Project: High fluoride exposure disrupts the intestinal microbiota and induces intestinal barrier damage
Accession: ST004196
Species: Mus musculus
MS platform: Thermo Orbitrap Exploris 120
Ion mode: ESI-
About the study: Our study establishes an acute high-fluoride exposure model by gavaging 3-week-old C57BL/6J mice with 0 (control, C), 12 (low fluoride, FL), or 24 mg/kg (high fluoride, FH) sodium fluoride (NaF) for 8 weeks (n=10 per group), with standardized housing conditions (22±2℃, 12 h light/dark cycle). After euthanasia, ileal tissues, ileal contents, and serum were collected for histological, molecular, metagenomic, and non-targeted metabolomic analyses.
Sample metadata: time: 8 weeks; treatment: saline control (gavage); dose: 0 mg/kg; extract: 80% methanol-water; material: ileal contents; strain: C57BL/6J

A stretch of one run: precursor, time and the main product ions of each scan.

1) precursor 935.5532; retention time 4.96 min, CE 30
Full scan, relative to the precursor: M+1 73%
527.267|1.000;528.270|0.062

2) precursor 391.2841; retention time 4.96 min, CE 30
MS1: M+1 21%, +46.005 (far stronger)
391.178|0.011;391.283|1.000;391.388|0.005;391.417|0.006

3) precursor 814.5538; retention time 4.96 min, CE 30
405.264|0.096;406.267|0.056;407.278|1.000;408.282|0.051

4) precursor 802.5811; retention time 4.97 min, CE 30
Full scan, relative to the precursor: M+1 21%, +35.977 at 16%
391.284|0.029;392.288|0.048;393.291|0.035;407.279|0.542;408.282|1.000;
409.285|0.801;410.288|0.194

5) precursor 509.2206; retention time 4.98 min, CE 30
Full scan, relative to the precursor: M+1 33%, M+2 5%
80.965|0.051;87.009|0.016;96.960|0.061;99.926|0.019;100.934|0.040;
116.928|1.000;117.019|0.032;117.929|0.033;118.927|0.020;140.012|0.033;
152.996|0.083;177.092|0.017;196.894|0.024;227.033|0.036;245.044|0.017;
281.207|0.020;281.248|0.937;281.289|0.016;282.252|0.034;305.124|0.503;
391.287|0.028;463.303|0.074;473.189|0.070;490.192|0.016;491.198|0.170;
492.190|0.018

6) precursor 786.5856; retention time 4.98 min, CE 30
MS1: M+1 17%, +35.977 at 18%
391.284|0.496;392.287|1.000;393.290|0.832;394.293|0.263;410.299|0.011

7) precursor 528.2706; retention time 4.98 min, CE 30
96.960|0.026;528.269|1.000

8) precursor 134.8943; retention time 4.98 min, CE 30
117.917|0.007;134.894|1.000

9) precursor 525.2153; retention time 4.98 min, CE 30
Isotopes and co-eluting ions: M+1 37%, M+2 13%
78.959|0.131;80.965|0.011;96.960|0.070;116.928|0.209;152.995|1.000;
153.999|0.057;171.006|0.040;283.263|0.011;437.266|0.309;438.270|0.185

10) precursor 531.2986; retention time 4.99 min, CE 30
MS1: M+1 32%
59.034|0.038;116.928|0.059;485.178|0.007;485.288|0.009;531.297|1.000

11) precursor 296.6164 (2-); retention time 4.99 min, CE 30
74.025|0.019;96.960|0.034;116.035|0.023;296.616|1.000;496.273|0.033;
497.275|0.011

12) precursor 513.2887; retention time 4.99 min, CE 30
57.033|0.035;80.965|0.027;96.115|0.017;96.960|0.071;144.922|0.018;
152.995|0.019;162.023|0.016;178.855|0.016;198.869|0.016;207.848|0.020;
237.931|0.016;318.139|0.085;513.287|1.000
